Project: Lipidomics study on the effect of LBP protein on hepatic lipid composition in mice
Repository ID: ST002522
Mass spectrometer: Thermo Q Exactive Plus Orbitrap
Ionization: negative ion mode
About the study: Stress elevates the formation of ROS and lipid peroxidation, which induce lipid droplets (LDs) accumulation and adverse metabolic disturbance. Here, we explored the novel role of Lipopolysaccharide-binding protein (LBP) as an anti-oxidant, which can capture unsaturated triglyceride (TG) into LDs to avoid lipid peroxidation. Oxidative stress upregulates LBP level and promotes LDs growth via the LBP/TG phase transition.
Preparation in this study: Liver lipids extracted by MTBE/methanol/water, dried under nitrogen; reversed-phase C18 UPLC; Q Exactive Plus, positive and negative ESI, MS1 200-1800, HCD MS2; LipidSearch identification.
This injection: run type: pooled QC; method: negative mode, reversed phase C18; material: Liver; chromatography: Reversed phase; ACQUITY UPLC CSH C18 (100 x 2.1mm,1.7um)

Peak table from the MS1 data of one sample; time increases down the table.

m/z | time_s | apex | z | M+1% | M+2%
232.931 | 2 | 1.7e5 | - | - | -
207.931 | 2 | 2.5e5 | - | - | -
539.787 | 2 | 1.4e6 | - | - | -
465.787 | 2 | 1.1e6 | - | - | -
498.784 | 2 | 8.9e5 | 1 | 13 | 42
656.715 | 2 | 8.5e5 | 1 | 27 | 23
352.853 | 2 | 8.1e5 | - | - | -
469.781 | 2 | 7.0e5 | - | - | -
494.790 | 2 | 6.9e5 | 1 | 20 | 45
349.867 | 2 | 6.2e5 | 1 | 12 | -
553.839 | 2 | 5.6e5 | - | - | -
348.859 | 2 | 5.1e5 | - | - | -
660.710 | 2 | 4.1e5 | - | - | -
509.797 | 2 | 3.6e5 | - | - | -
224.908 | 2 | 3.4e5 | - | - | -
802.561 | 2 | 3.2e5 | 1 | 51 | -
611.718 | 2 | 2.7e5 | - | - | -
507.798 | 2 | 2.6e5 | - | - | -
395.780 | 2 | 2.4e5 | - | - | -
390.870 | 2 | 2.3e5 | 1 | 28 | -
204.940 | 2 | 2.3e5 | - | - | -
233.930 | 2 | 2.0e5 | - | - | -
654.720 | 2 | 2.0e5 | - | - | -
247.983 | 2 | 1.9e5 | - | - | -
540.331 | 2 | 1.9e5 | 1 | 25 | -
366.905 | 2 | 1.8e5 | - | - | -
266.968 | 2 | 1.8e5 | - | - | -
252.916 | 2 | 1.7e5 | - | - | -
202.939 | 2 | 1.7e5 | - | - | -
826.561 | 2 | 1.7e5 | 1 | 66 | -
850.561 | 2 | 1.7e5 | 1 | 61 | -
673.705 | 2 | 1.7e5 | - | - | -
804.574 | 2 | 1.5e5 | 1 | 47 | -
201.940 | 2 | 1.4e5 | - | - | -
486.786 | 2 | 1.3e5 | - | - | -
525.844 | 2 | 1.3e5 | - | - | -
304.869 | 2 | 1.2e5 | - | - | -
449.792 | 2 | 1.1e5 | - | - | -
413.791 | 2 | 1.1e5 | - | - | -
205.988 | 2 | 1.0e5 | - | - | -
830.592 | 2 | 1.0e5 | 1 | 52 | -
613.717 | 2 | 9.3e4 | - | - | -
483.793 | 2 | 9.2e4 | - | - | -
558.717 | 2 | 8.4e4 | - | - | -
347.872 | 2 | 8.2e4 | - | - | -
342.854 | 2 | 8.0e4 | - | - | -
350.857 | 2 | 7.9e4 | - | - | -
225.897 | 3 | 5.7e5 | - | - | -
227.894 | 3 | 2.0e5 | - | - | -
239.949 | 4 | 4.9e5 | 1 | 5 | 29
802.561 | 19 | 2.5e5 | 1 | 46 | -
826.561 | 19 | 1.2e5 | 1 | 55 | -
850.561 | 19 | 1.1e5 | 1 | 53 | -
804.575 | 19 | 9.6e4 | - | - | -
766.539 | 19 | 8.8e4 | 1 | 41 | -
830.592 | 19 | 7.9e4 | 1 | 48 | -
225.897 | 21 | 4.8e5 | - | - | -
239.949 | 21 | 3.6e5 | - | - | -
227.894 | 21 | 1.4e5 | - | - | -
229.920 | 21 | 1.3e5 | - | - | -
215.868 | 22 | 3.6e5 | - | - | -
217.865 | 22 | 2.2e5 | - | - | -
207.836 | 22 | 1.1e5 | - | - | -
231.917 | 22 | 9.3e4 | - | - | -
205.839 | 23 | 1.2e5 | - | - | -
802.561 | 27 | 2.2e5 | 1 | 41 | -
826.561 | 27 | 1.2e5 | 1 | 49 | -
850.561 | 27 | 9.6e4 | - | - | -
804.574 | 27 | 8.5e4 | 1 | 52 | -
212.910 | 33 | 2.6e5 | - | - | -
802.561 | 38 | 1.6e5 | 1 | 46 | -
287.903 | 38 | 1.3e5 | 1 | 25 | -
850.560 | 38 | 8.3e4 | - | - | -
215.845 | 40 | 3.8e5 | - | - | -
300.776 | 41 | 1.8e5 | - | - | -
228.853 | 41 | 1.2e5 | - | - | -
243.913 | 41 | 9.8e4 | - | - | -
274.896 | 41 | 8.4e4 | 1 | 25 | -
243.906 | 41 | 8.2e4 | - | - | -
242.906 | 43 | 3.6e5 | - | - | -
303.898 | 43 | 2.1e5 | 1 | 22 | -
216.853 | 43 | 1.7e5 | - | - | -
301.784 | 43 | 1.2e5 | - | - | -
260.898 | 43 | 1.1e5 | - | - | -
416.882 | 44 | 7.9e4 | - | - | -
201.850 | 45 | 2.7e5 | - | - | -
385.886 | 45 | 1.2e5 | - | - | -
216.846 | 47 | 8.1e4 | - | - | -
401.881 | 48 | 1.6e5 | 1 | 44 | 16
200.851 | 49 | 1.0e6 | - | - | -
299.776 | 49 | 6.6e5 | - | - | -
340.940 | 49 | 5.9e5 | 1 | 26 | 5
415.881 | 49 | 2.5e5 | - | - | -
326.888 | 49 | 1.7e5 | 1 | 27 | -
312.836 | 49 | 1.6e5 | - | - | -
222.840 | 49 | 1.4e5 | - | - | -
297.782 | 49 | 1.1e5 | - | - | -
283.781 | 49 | 1.1e5 | - | - | -
517.801 | 49 | 8.3e4 | - | - | -
243.953 | 49 | 8.1e4 | - | - | -
